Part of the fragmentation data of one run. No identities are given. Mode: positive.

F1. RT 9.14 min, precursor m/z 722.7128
| m/z | rel. int. |
|---|---|
| 59.063 | 10 |
| 135.116 | 3 |
| 147.115 | 3 |
| 149.133 | 3 |
| 161.134 | 3 |
| 263.232 | 3 |
| 369.352 | 55 |
| 423.343 | 7 |
| 423.369 | 3 |
| 425.362 | 23 |
| 435.343 | 8 |
| 449.363 | 16 |
| 451.376 | 5 |
| 451.393 | 2 |
| 463.379 | 9 |
| 465.397 | 8 |
| 477.388 | 6 |
| 505.423 | 8 |
| 521.438 | 3 |
| 521.462 | 11 |
| 522.530 | 4 |
| 535.467 | 5 |
| 547.466 | 7 |
| 561.481 | 16 |
| 563.506 | 2 |
| 575.507 | 8 |
| 581.552 | 3 |
| 589.505 | 5 |
| 607.558 | 6 |
| 671.577 | 3 |
| 704.688 | 12 |
| 705.493 | 3 |
| 705.520 | 10 |
| 705.584 | 7 |
| 720.338 | 4 |
| 722.709 | 100 |

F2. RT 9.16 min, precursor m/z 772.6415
| m/z | rel. int. |
|---|---|
| 59.062 | 22 |
| 184.073 | 100 |
| 221.095 | 11 |
| 236.237 | 17 |
| 264.275 | 27 |
| 281.054 | 12 |
| 295.091 | 9 |
| 295.115 | 22 |
| 369.122 | 17 |
| 451.386 | 15 |
| 573.502 | 9 |
| 687.637 | 24 |
| 690.568 | 26 |
| 737.531 | 39 |
| 754.711 | 61 |
| 754.736 | 10 |
| 755.247 | 15 |
| 755.624 | 15 |

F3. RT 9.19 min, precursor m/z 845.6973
| m/z | rel. int. |
|---|---|
| 184.073 | 12 |
| 205.116 | 2 |
| 408.201 | 3 |
| 415.356 | 12 |
| 543.398 | 3 |
| 547.367 | 2 |
| 548.375 | 4 |
| 548.401 | 2 |
| 549.388 | 15 |
| 549.420 | 3 |
| 561.405 | 2 |
| 563.400 | 5 |
| 687.570 | 3 |
| 758.565 | 88 |
| 787.585 | 3 |
| 787.608 | 3 |
| 787.641 | 5 |
| 809.692 | 2 |
| 827.694 | 66 |
| 828.654 | 4 |
| 828.682 | 2 |
| 845.700 | 100 |

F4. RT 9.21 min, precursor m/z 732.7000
| m/z | rel. int. |
|---|---|
| 85.099 | 1 |
| 88.114 | 20 |
| 98.986 | 1 |
| 149.132 | 1 |
| 184.073 | 20 |
| 185.077 | 1 |
| 252.279 | 2 |
| 328.237 | 1 |
| 337.272 | 1 |
| 369.353 | 9 |
| 370.358 | 13 |
| 371.351 | 6 |
| 697.577 | 8 |
| 730.201 | 1 |
| 732.700 | 100 |

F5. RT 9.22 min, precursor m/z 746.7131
| m/z | rel. int. |
|---|---|
| 102.129 | 10 |
| 161.134 | 8 |
| 165.090 | 7 |
| 177.098 | 2 |
| 184.074 | 7 |
| 310.310 | 3 |
| 339.287 | 4 |
| 427.355 | 18 |
| 445.368 | 16 |
| 473.362 | 28 |
| 501.394 | 20 |
| 523.470 | 100 |
| 563.499 | 3 |
| 711.619 | 31 |
| 746.708 | 28 |

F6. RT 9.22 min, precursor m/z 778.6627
| m/z | rel. int. |
|---|---|
| 59.062 | 4 |
| 88.117 | 2 |
| 221.049 | 8 |
| 225.001 | 3 |
| 237.041 | 8 |
| 239.057 | 5 |
| 253.040 | 2 |
| 271.048 | 2 |
| 369.347 | 3 |
| 429.380 | 2 |
| 473.329 | 10 |
| 479.312 | 3 |
| 489.325 | 7 |
| 491.336 | 18 |
| 507.325 | 4 |
| 549.491 | 7 |
| 549.514 | 3 |
| 577.499 | 2 |
| 577.525 | 2 |
| 725.607 | 5 |
| 731.589 | 11 |
| 743.618 | 76 |
| 761.622 | 26 |
| 778.664 | 100 |

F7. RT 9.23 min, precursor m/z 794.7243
| m/z | rel. int. |
|---|---|
| 60.080 | 2 |
| 88.115 | 4 |
| 102.129 | 43 |
| 132.138 | 1 |
| 184.072 | 13 |
| 257.118 | 4 |
| 527.410 | 2 |
| 565.449 | 3 |
| 577.457 | 7 |
| 577.495 | 2 |
| 633.521 | 7 |
| 635.523 | 5 |
| 699.241 | 2 |
| 712.562 | 4 |
| 777.635 | 6 |
| 794.715 | 100 |

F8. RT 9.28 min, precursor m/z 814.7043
| m/z | rel. int. |
|---|---|
| 59.065 | 9 |
| 60.062 | 4 |
| 175.149 | 5 |
| 184.072 | 100 |
| 185.079 | 9 |
| 260.210 | 4 |
| 482.500 | 6 |
| 495.440 | 14 |
| 516.393 | 4 |
| 516.419 | 17 |
| 517.424 | 14 |
| 518.421 | 44 |
| 519.417 | 6 |
| 519.438 | 23 |
| 520.433 | 11 |
| 520.458 | 7 |
| 521.454 | 29 |
| 523.483 | 4 |
| 543.441 | 8 |
| 545.456 | 8 |
| 547.446 | 4 |
| 553.509 | 8 |
| 575.502 | 8 |
| 596.465 | 6 |
| 599.485 | 15 |
| 603.528 | 6 |
| 747.508 | 12 |
| 747.524 | 9 |
| 763.500 | 31 |
| 778.543 | 12 |
| 779.618 | 5 |
| 780.557 | 16 |
| 796.537 | 70 |
| 796.595 | 5 |
| 796.651 | 10 |
| 797.652 | 45 |

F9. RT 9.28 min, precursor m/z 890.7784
| m/z | rel. int. |
|---|---|
| 261.221 | 5 |
| 317.247 | 2 |
| 573.484 | 26 |
| 575.501 | 12 |
| 577.518 | 15 |
| 590.491 | 4 |
| 591.481 | 3 |
| 592.501 | 4 |
| 599.502 | 24 |
| 601.517 | 20 |
| 603.530 | 5 |
| 837.726 | 4 |
| 837.752 | 3 |
| 855.737 | 100 |
| 872.760 | 2 |
| 873.740 | 5 |
| 890.773 | 66 |

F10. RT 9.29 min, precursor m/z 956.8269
| m/z | rel. int. |
|---|---|
| 88.113 | 7 |
| 291.216 | 1 |
| 427.999 | 1 |
| 429.370 | 12 |
| 575.473 | 1 |
| 577.522 | 1 |
| 601.519 | 1 |
| 603.530 | 6 |
| 605.541 | 2 |
| 622.514 | 1 |
| 645.477 | 1 |
| 645.495 | 1 |
| 647.488 | 3 |
| 649.537 | 2 |
| 665.544 | 1 |
| 683.526 | 1 |
| 742.602 | 1 |
| 896.569 | 1 |
| 905.748 | 3 |
| 921.713 | 3 |
| 921.763 | 2 |
| 921.785 | 2 |
| 939.690 | 2 |
| 939.726 | 2 |
| 939.759 | 1 |
| 939.800 | 1 |
| 953.701 | 3 |
| 956.815 | 100 |

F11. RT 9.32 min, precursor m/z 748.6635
| m/z | rel. int. |
|---|---|
| 59.063 | 15 |
| 88.112 | 68 |
| 236.233 | 12 |
| 250.254 | 6 |
| 264.266 | 28 |
| 311.258 | 6 |
| 449.362 | 5 |
| 451.375 | 64 |
| 453.383 | 10 |
| 461.369 | 23 |
| 474.446 | 21 |
| 475.378 | 13 |
| 477.403 | 5 |
| 481.418 | 26 |
| 491.406 | 13 |
| 493.424 | 8 |
| 502.490 | 11 |
| 503.413 | 50 |
| 521.456 | 16 |
| 525.476 | 16 |
| 531.444 | 6 |
| 547.469 | 90 |
| 549.483 | 28 |
| 575.489 | 22 |
| 575.509 | 60 |
| 589.505 | 12 |
| 589.529 | 33 |
| 685.558 | 9 |
| 730.700 | 100 |

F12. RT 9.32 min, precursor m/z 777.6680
| m/z | rel. int. |
|---|---|
| 59.063 | 11 |
| 88.113 | 1 |
| 372.114 | 1 |
| 504.098 | 1 |
| 549.366 | 1 |
| 551.508 | 1 |
| 571.469 | 2 |
| 576.468 | 1 |
| 576.695 | 1 |
| 577.524 | 3 |
| 578.503 | 1 |
| 578.529 | 4 |
| 660.654 | 1 |
| 717.445 | 2 |
| 777.667 | 100 |

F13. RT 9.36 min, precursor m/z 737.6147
| m/z | rel. int. |
|---|---|
| 436.346 | 10 |
| 437.365 | 21 |
| 438.361 | 34 |
| 439.377 | 31 |
| 440.378 | 33 |
| 463.377 | 54 |
| 464.381 | 64 |
| 465.387 | 13 |
| 466.392 | 20 |
| 468.412 | 8 |
| 491.410 | 10 |
| 492.416 | 23 |
| 493.422 | 6 |
| 494.429 | 14 |
| 496.446 | 9 |
| 519.428 | 6 |
| 520.438 | 12 |
| 521.457 | 8 |
| 522.454 | 19 |
| 547.467 | 4 |
| 548.466 | 7 |
| 548.485 | 5 |
| 549.484 | 28 |
| 550.492 | 64 |
| 563.432 | 6 |
| 575.490 | 8 |
| 575.506 | 7 |
| 576.511 | 38 |
| 577.512 | 27 |
| 578.519 | 100 |
| 603.551 | 5 |
| 604.545 | 24 |
| 619.506 | 46 |
| 702.569 | 24 |
| 720.613 | 5 |
| 735.277 | 5 |

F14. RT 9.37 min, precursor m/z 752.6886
| m/z | rel. int. |
|---|---|
| 59.062 | 10 |
| 88.114 | 100 |
| 277.210 | 7 |
| 349.277 | 5 |
| 430.838 | 11 |
| 492.411 | 6 |
| 493.415 | 3 |
| 523.421 | 3 |
| 563.488 | 12 |
| 619.520 | 3 |
| 717.575 | 14 |
| 718.608 | 18 |

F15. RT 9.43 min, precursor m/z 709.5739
| m/z | rel. int. |
|---|---|
| 297.151 | 6 |
| 298.155 | 6 |
| 341.208 | 24 |
| 367.334 | 3 |
| 369.352 | 14 |
| 370.340 | 3 |
| 370.360 | 5 |
| 411.359 | 5 |
| 412.360 | 6 |
| 564.457 | 11 |
| 620.518 | 100 |
| 620.563 | 6 |
| 667.218 | 3 |

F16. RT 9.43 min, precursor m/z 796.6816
| m/z | rel. int. |
|---|---|
| 102.127 | 3 |
| 184.072 | 5 |
| 523.457 | 3 |
| 619.512 | 5 |
| 620.512 | 100 |
| 707.618 | 22 |
| 707.658 | 3 |
| 747.500 | 2 |

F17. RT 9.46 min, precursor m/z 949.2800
| m/z | rel. int. |
|---|---|
| 59.063 | 36 |
| 102.129 | 100 |
| 861.768 | 46 |
| 899.711 | 28 |

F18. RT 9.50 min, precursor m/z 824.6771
| m/z | rel. int. |
|---|---|
| 102.135 | 2 |
| 161.132 | 3 |
| 184.073 | 7 |
| 339.296 | 2 |
| 345.278 | 2 |
| 439.330 | 1 |
| 479.405 | 3 |
| 479.415 | 1 |
| 520.487 | 6 |
| 520.525 | 3 |
| 523.386 | 3 |
| 525.394 | 21 |
| 527.405 | 12 |
| 533.450 | 3 |
| 551.411 | 2 |
| 551.489 | 2 |
| 593.462 | 2 |
| 601.516 | 55 |
| 603.539 | 5 |
| 623.508 | 8 |
| 641.585 | 3 |
| 718.611 | 10 |
| 765.606 | 2 |
| 824.669 | 100 |

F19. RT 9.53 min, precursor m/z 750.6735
| m/z | rel. int. |
|---|---|
| 88.113 | 18 |
| 237.219 | 1 |
| 313.277 | 1 |
| 339.294 | 1 |
| 451.374 | 3 |
| 453.393 | 2 |
| 463.381 | 1 |
| 465.390 | 1 |
| 477.395 | 7 |
| 479.406 | 6 |
| 491.407 | 2 |
| 493.421 | 2 |
| 495.431 | 1 |
| 505.420 | 2 |
| 507.438 | 1 |
| 519.460 | 1 |
| 521.457 | 2 |
| 535.469 | 1 |
| 549.485 | 24 |
| 561.486 | 1 |
| 563.508 | 2 |
| 575.506 | 1 |
| 577.518 | 2 |
| 589.515 | 1 |
| 591.527 | 1 |
| 733.633 | 1 |
| 743.583 | 1 |
| 748.239 | 1 |
| 748.280 | 1 |
| 750.668 | 100 |

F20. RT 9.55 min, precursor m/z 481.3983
| m/z | rel. int. |
|---|---|
| 88.114 | 100 |
| 89.119 | 74 |
| 90.121 | 19 |
| 102.129 | 20 |
| 133.070 | 11 |
| 256.998 | 47 |
| 275.013 | 65 |
| 300.995 | 51 |
| 379.012 | 57 |
| 464.126 | 21 |

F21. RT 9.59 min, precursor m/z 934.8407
| m/z | rel. int. |
|---|---|
| 88.113 | 10 |
| 337.275 | 7 |
| 339.289 | 6 |
| 613.482 | 13 |
| 615.496 | 6 |
| 621.506 | 2 |
| 623.500 | 100 |
| 625.518 | 50 |
| 635.468 | 2 |
| 637.485 | 4 |
| 770.629 | 3 |
| 874.588 | 3 |
| 899.721 | 3 |
| 899.776 | 3 |
| 917.720 | 38 |
| 934.828 | 89 |

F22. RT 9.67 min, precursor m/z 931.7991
| m/z | rel. int. |
|---|---|
| 59.062 | 3 |
| 88.113 | 3 |
| 489.435 | 1 |
| 519.424 | 1 |
| 545.459 | 1 |
| 575.485 | 2 |
| 597.493 | 2 |
| 601.518 | 1 |
| 618.524 | 1 |
| 619.489 | 1 |
| 631.508 | 1 |
| 632.484 | 2 |
| 657.489 | 2 |
| 658.506 | 2 |
| 658.558 | 1 |
| 795.636 | 1 |
| 811.619 | 1 |
| 829.681 | 1 |
| 846.659 | 7 |
| 866.594 | 1 |
| 868.569 | 1 |
| 868.829 | 1 |
| 871.598 | 7 |
| 871.636 | 29 |
| 871.680 | 2 |
| 873.684 | 8 |
| 887.577 | 3 |
| 895.767 | 3 |
| 896.667 | 1 |
| 896.733 | 1 |
| 896.770 | 3 |
| 914.750 | 1 |
| 928.778 | 1 |
| 931.799 | 100 |

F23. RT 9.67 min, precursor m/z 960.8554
| m/z | rel. int. |
|---|---|
| 88.114 | 41 |
| 339.285 | 5 |
| 599.494 | 4 |
| 611.456 | 3 |
| 615.490 | 11 |
| 623.494 | 6 |
| 625.502 | 12 |
| 625.539 | 5 |
| 639.469 | 3 |
| 639.494 | 3 |
| 649.516 | 100 |
| 651.533 | 10 |
| 661.499 | 4 |
| 663.308 | 4 |
| 796.646 | 9 |
| 821.631 | 4 |
| 883.582 | 5 |
| 900.635 | 4 |
| 900.663 | 3 |
| 900.699 | 4 |
| 900.748 | 5 |
| 924.737 | 4 |
| 924.772 | 8 |
| 925.778 | 16 |
| 925.819 | 4 |
| 943.677 | 8 |
| 943.728 | 12 |
| 943.762 | 17 |
| 943.798 | 17 |
| 957.656 | 8 |

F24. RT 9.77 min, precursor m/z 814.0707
| m/z | rel. int. |
|---|---|
| 88.114 | 27 |
| 89.120 | 11 |
| 125.000 | 4 |
| 184.073 | 100 |
| 185.077 | 4 |
| 187.928 | 3 |
| 250.263 | 3 |
| 507.451 | 4 |
| 514.487 | 3 |
| 515.409 | 3 |
| 516.515 | 10 |
| 519.448 | 6 |
| 553.488 | 4 |
| 554.523 | 5 |
| 575.502 | 12 |
| 795.761 | 9 |
| 796.762 | 5 |

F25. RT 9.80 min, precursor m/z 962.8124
| m/z | rel. int. |
|---|---|
| 88.113 | 13 |
| 432.325 | 1 |
| 457.328 | 1 |
| 458.340 | 1 |
| 518.353 | 1 |
| 573.491 | 2 |
| 599.510 | 1 |
| 601.505 | 2 |
| 625.521 | 1 |
| 627.533 | 1 |
| 649.535 | 1 |
| 651.532 | 19 |
| 653.544 | 3 |
| 665.527 | 1 |
| 691.525 | 1 |
| 745.628 | 1 |
| 746.625 | 1 |
| 847.694 | 1 |
| 858.737 | 1 |
| 876.684 | 1 |
| 902.637 | 1 |
| 902.674 | 1 |
| 927.794 | 2 |
| 944.791 | 1 |
| 945.659 | 1 |
| 945.711 | 2 |
| 945.752 | 7 |
| 945.821 | 1 |
| 962.807 | 100 |

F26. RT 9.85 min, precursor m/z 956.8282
| m/z | rel. int. |
|---|---|
| 88.113 | 10 |
| 102.126 | 1 |
| 429.364 | 2 |
| 439.304 | 1 |
| 576.511 | 1 |
| 577.511 | 2 |
| 601.500 | 1 |
| 619.539 | 1 |
| 635.475 | 2 |
| 659.562 | 2 |
| 772.645 | 2 |
| 797.670 | 2 |
| 798.633 | 1 |
| 798.672 | 7 |
| 874.693 | 17 |
| 874.742 | 1 |
| 912.647 | 2 |
| 939.723 | 2 |
| 939.760 | 6 |
| 939.812 | 1 |
| 956.815 | 100 |

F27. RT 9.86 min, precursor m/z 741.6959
| m/z | rel. int. |
|---|---|
| 439.377 | 6 |
| 440.382 | 11 |
| 467.410 | 62 |
| 468.414 | 100 |
| 495.442 | 27 |
| 496.443 | 50 |
| 523.471 | 19 |
| 524.476 | 48 |
| 551.505 | 12 |
| 552.504 | 32 |
| 579.532 | 3 |
| 580.545 | 5 |
| 644.489 | 2 |

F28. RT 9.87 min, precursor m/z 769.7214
| m/z | rel. int. |
|---|---|
| 184.072 | 7 |
| 239.234 | 5 |
| 265.247 | 5 |
| 467.413 | 48 |
| 468.410 | 50 |
| 469.418 | 63 |
| 469.800 | 4 |
| 470.418 | 43 |
| 493.402 | 4 |
| 493.426 | 45 |
| 494.426 | 62 |
| 495.433 | 100 |
| 496.438 | 85 |
| 497.448 | 47 |
| 498.448 | 27 |
| 498.490 | 4 |
| 521.457 | 34 |
| 522.462 | 35 |
| 523.464 | 81 |
| 524.469 | 53 |
| 525.476 | 16 |
| 526.468 | 7 |
| 549.487 | 33 |
| 550.460 | 4 |
| 550.496 | 24 |
| 551.497 | 76 |
| 552.499 | 73 |
| 553.521 | 4 |
| 577.518 | 17 |
| 577.556 | 5 |
| 578.518 | 25 |
| 579.526 | 50 |
| 580.526 | 30 |
| 752.656 | 5 |
| 752.678 | 9 |
| 767.240 | 4 |

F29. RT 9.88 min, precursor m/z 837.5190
| m/z | rel. int. |
|---|---|
| 88.113 | 13 |
| 89.117 | 1 |
| 184.072 | 1 |
| 340.003 | 2 |
| 445.485 | 1 |
| 463.491 | 3 |
| 523.475 | 3 |
| 549.492 | 4 |
| 550.496 | 1 |
| 551.489 | 4 |
| 551.510 | 2 |
| 552.495 | 2 |
| 552.532 | 1 |
| 563.487 | 2 |
| 577.500 | 1 |
| 577.524 | 7 |
| 578.522 | 8 |
| 605.537 | 1 |
| 606.551 | 4 |
| 609.372 | 2 |
| 637.434 | 2 |
| 837.520 | 100 |

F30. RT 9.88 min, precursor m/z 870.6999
| m/z | rel. int. |
|---|---|
| 244.216 | 3 |
| 261.221 | 6 |
| 262.226 | 6 |
| 263.232 | 4 |
| 311.261 | 4 |
| 312.259 | 3 |
| 337.273 | 4 |
| 338.280 | 5 |
| 339.283 | 3 |
| 523.461 | 3 |
| 546.457 | 3 |
| 547.470 | 6 |
| 548.476 | 9 |
| 549.477 | 9 |
| 570.458 | 9 |
| 571.469 | 25 |
| 572.475 | 56 |
| 573.481 | 86 |
| 574.490 | 86 |
| 575.492 | 91 |
| 576.506 | 21 |
| 577.508 | 24 |
| 595.469 | 7 |
| 596.477 | 19 |
| 597.480 | 32 |
| 598.491 | 44 |
| 599.496 | 53 |
| 600.507 | 14 |
| 601.510 | 17 |
| 602.528 | 3 |
| 624.513 | 3 |
| 625.509 | 5 |
| 835.704 | 10 |
| 852.703 | 4 |
| 853.716 | 100 |
| 867.945 | 3 |

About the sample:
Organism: Homo sapiens
Clinical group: metabolic syndrome
Material: plasma
Time: visit 3
Project: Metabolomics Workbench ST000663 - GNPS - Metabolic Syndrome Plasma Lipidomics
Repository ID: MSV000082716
